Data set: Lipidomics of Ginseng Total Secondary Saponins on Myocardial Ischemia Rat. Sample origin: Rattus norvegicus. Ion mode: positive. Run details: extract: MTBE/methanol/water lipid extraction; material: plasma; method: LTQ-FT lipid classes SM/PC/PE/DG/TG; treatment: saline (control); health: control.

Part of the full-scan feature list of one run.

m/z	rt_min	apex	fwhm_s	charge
888.801	16.11	1.9e5	11	1
810.754	16.11	6.7e4	8	-
863.789	16.13	1.1e5	10	1
836.770	16.13	8.6e4	10	1
952.833	16.13	8.0e4	15	1
914.817	16.13	5.0e4	11	1
905.757	16.13	3.2e4	7	-
758.570	16.13	9.7e3	13	-
926.817	16.14	4.5e5	8	1
702.497	16.14	7.7e4	24	-
931.772	16.14	3.1e4	8	1
977.828	16.14	2.2e4	10	-
921.732	16.14	1.6e4	11	-
872.771	16.16	5.0e4	26	-
947.746	16.16	1.7e4	6	-
922.787	16.17	1.1e4	10	1
588.410	16.25	1.7e4	9	-
1051.914	16.26	1.5e4	4	-
403.232	16.26	8.6e3	7	-
934.859	16.28	3.6e4	7	1
810.601	16.30	1.6e4	11	-
782.570	16.30	1.3e4	6	-
897.730	16.36	3.6e4	12	-
824.770	16.37	1.7e5	9	1
928.833	16.39	1.8e5	11	1
850.786	16.40	6.5e5	10	1
907.772	16.42	3.7e4	12	-
451.408	16.43	2.1e4	5	-
876.801	16.45	2.5e6	10	1
902.817	16.45	1.1e6	10	1
882.760	16.45	6.9e4	12	-
793.600	16.45	5.2e4	7	-
577.520	16.45	3.5e4	9	-
927.812	16.46	1.2e5	9	1
953.828	16.46	6.7e4	9	-
438.401	16.46	4.5e4	10	2
881.757	16.48	7.6e4	14	-
908.777	16.48	2.1e4	5	-
897.775	16.57	1.3e4	12	-
588.410	16.58	1.9e4	8	-
703.500	16.58	1.1e4	17	-
875.790	16.60	2.8e4	27	-
896.770	16.63	1.3e4	17	-
936.874	16.66	5.5e4	10	1
922.859	16.66	1.4e4	7	-
918.864	16.66	9.1e3	5	-
869.757	16.68	8.1e3	9	-
890.817	16.71	1.3e5	11	1
838.786	16.71	8.5e4	10	1
916.833	16.71	6.8e4	10	1
942.849	16.71	2.3e4	8	-
920.771	16.71	1.5e4	13	-
864.802	16.72	9.4e4	12	1
929.837	16.75	6.4e4	9	-
954.849	16.75	4.3e4	11	1
1006.881	16.75	1.8e4	6	1
566.428	16.75	1.6e4	29	-
899.789	16.75	1.4e4	22	-
901.806	16.75	1.4e4	22	-
588.410	16.77	2.6e4	16	-
873.774	16.77	2.4e4	24	-
980.864	16.77	1.8e4	9	1
809.622	16.77	1.3e4	16	-
782.569	16.80	7.9e3	14	-
922.787	16.82	1.2e4	24	-
912.874	16.94	1.5e4	9	-
786.601	16.94	1.1e4	7	-
938.879	16.96	1.5e4	6	-
930.848	17.00	1.8e5	11	1
936.874	17.00	5.6e4	8	1
909.788	17.00	2.9e4	13	1
632.634	17.00	1.9e4	9	-
904.833	17.02	3.4e5	10	-
853.805	17.02	9.5e4	10	1
906.839	17.02	7.0e4	10	-
956.865	17.02	5.0e4	13	1
883.772	17.02	3.0e4	11	-
899.746	17.02	1.6e4	8	-
982.880	17.03	2.0e4	10	-
936.805	17.03	1.1e4	10	-
925.763	17.06	1.9e4	9	-
955.843	17.06	1.6e4	7	-
878.817	17.08	3.5e5	11	1
905.837	17.08	2.0e5	12	-
852.801	17.08	1.5e5	10	-
884.776	17.08	1.7e4	7	-
983.883	17.08	1.6e4	11	-
703.499	17.08	1.4e4	10	-
879.783	17.09	1.0e4	9	-
898.787	17.13	1.2e4	34	-
758.569	17.16	9.9e3	45	-
877.805	17.17	1.4e4	8	-
588.410	17.19	2.5e4	86	-
921.774	17.23	7.6e3	21	-
888.839	17.23	7.4e3	11	-
862.822	17.27	1.8e4	8	1
950.890	17.28	1.2e4	10	-
836.807	17.28	1.2e4	8	-
848.770	17.30	9.5e3	14	-
899.789	17.30	9.1e3	13	-
867.821	17.33	2.5e4	10	-
944.864	17.34	3.0e4	12	1
681.517	17.34	7.9e3	7	-
892.833	17.36	5.7e4	12	1
918.849	17.38	6.2e4	11	1
902.819	17.39	7.6e3	29	-
971.883	17.41	1.3e4	6	-
894.840	17.41	1.2e4	10	-
982.880	17.42	4.2e4	10	1
866.818	17.42	3.9e4	12	-
956.865	17.42	2.3e4	11	1
1008.896	17.42	2.0e4	12	-
809.622	17.42	1.2e4	23	-
868.824	17.42	9.4e3	8	-
811.604	17.42	9.2e3	10	-
901.804	17.42	7.2e3	8	-
786.601	17.44	8.5e3	18	-
1035.914	17.45	1.0e4	8	-
1009.900	17.49	1.4e4	13	-
1034.912	17.49	8.2e3	9	-
811.604	17.52	6.9e3	7	-
876.839	17.58	8.2e3	9	1
888.874	17.64	9.6e3	8	-
922.786	17.69	1.0e4	11	-
901.805	17.71	6.9e3	18	-
932.864	17.72	1.3e5	11	1
906.849	17.72	1.3e5	10	1
958.880	17.72	1.1e5	11	1
984.896	17.74	5.0e4	13	1
937.820	17.74	1.2e4	4	-
880.833	17.75	1.1e5	11	1
1010.913	17.75	1.3e4	7	-
885.789	17.75	9.5e3	7	-
696.538	17.77	8.3e3	25	-
970.880	17.82	1.6e4	10	-
848.772	17.85	7.4e3	7	-
971.883	17.86	9.5e3	9	-
922.787	17.88	9.7e3	19	-
413.266	17.91	9.3e3	8	-
896.770	17.94	1.2e4	28	-
811.604	17.94	7.0e3	20	-
864.838	17.97	1.1e4	14	1
758.569	17.99	9.9e3	17	-
890.853	18.00	1.2e4	12	-
920.770	18.02	9.1e3	26	-
900.802	18.07	8.0e3	21	-
786.602	18.08	8.8e3	18	-
794.602	18.08	7.2e3	12	-
920.864	18.10	4.5e4	11	1
894.848	18.10	2.6e4	13	-
972.896	18.10	2.4e4	14	1
838.822	18.10	1.1e4	6	-
946.880	18.12	4.8e4	14	1
589.412	18.12	7.7e3	13	-
1010.912	18.13	2.3e4	12	-
895.852	18.15	1.7e4	11	1
413.266	18.16	8.3e3	31	-
1011.915	18.19	1.6e4	12	-
984.896	18.24	2.1e4	12	1
900.802	18.32	7.2e3	16	-
920.770	18.34	8.9e3	19	-
1013.931	18.45	1.5e4	17	-
922.788	18.46	7.1e3	12	-
934.880	18.48	7.1e4	12	1
986.911	18.48	6.5e4	14	1
965.851	18.50	8.2e3	13	-
960.896	18.51	9.0e4	15	-
1012.927	18.53	1.9e4	15	-
717.467	18.54	7.3e3	4	-
961.899	18.57	5.8e4	15	1
908.864	18.57	4.0e4	14	1
896.770	18.73	8.9e3	17	-
948.896	18.84	3.5e4	15	-
1000.928	18.84	1.3e4	13	1
918.885	18.84	7.4e3	6	-
892.869	18.84	7.4e3	13	-
786.600	18.84	7.0e3	44	-
974.911	18.91	2.9e4	14	1
949.899	18.91	1.9e4	13	-
922.880	18.97	2.7e4	14	1
1012.927	18.97	1.1e4	10	-
1038.945	18.97	7.9e3	6	-
950.903	18.97	7.3e3	9	-
922.787	19.00	6.9e3	36	-
1013.931	19.05	7.6e3	7	-
811.604	19.05	7.3e3	42	-
425.215	19.06	1.2e4	31	-
696.537	19.18	8.2e3	19	-
1014.943	19.27	3.0e4	15	1
962.912	19.30	7.1e4	13	1
589.413	19.32	7.7e3	47	-
988.927	19.35	5.6e4	16	1
936.896	19.35	3.7e4	12	1
1016.949	19.35	7.7e3	9	-
876.804	19.48	7.0e3	9	-
976.927	19.72	2.2e4	12	1
1002.944	19.73	1.4e4	12	1
951.915	19.73	1.2e4	13	-
950.912	19.78	2.1e4	12	-
803.543	19.80	8.0e3	15	-
425.215	20.05	1.4e4	46	-
809.622	20.05	1.1e4	21	-
1043.978	20.11	9.5e3	12	-
992.950	20.11	8.1e3	11	-
1016.959	20.13	2.1e4	16	1
1042.974	20.18	1.3e4	15	-
990.943	20.19	3.6e4	15	1
964.927	20.26	2.7e4	10	1
803.543	20.27	8.6e3	53	-
681.518	20.39	7.2e3	49	-
920.770	20.43	7.5e3	53	1
811.603	20.50	7.0e3	17	-
1004.959	20.58	1.2e4	14	1
978.943	20.61	7.6e3	16	-
413.266	20.69	9.4e3	27	-
425.215	20.71	1.8e4	4	-
896.771	20.74	7.3e3	24	-
1018.974	21.03	1.4e4	11	1
1044.990	21.04	1.2e4	18	-
681.518	21.09	8.4e3	10	-
992.959	21.11	9.2e3	15	1
1045.993	21.11	7.3e3	17	-
1071.004	21.14	7.6e3	8	1
425.215	21.30	1.4e4	13	-
920.770	21.56	7.8e3	36	-
896.770	21.65	8.3e3	35	-
922.786	21.65	7.4e3	8	-
1047.006	22.12	8.7e3	9	1
786.601	22.28	8.3e3	14	-
566.428	22.75	1.0e4	65	1
413.266	22.78	8.4e3	26	-
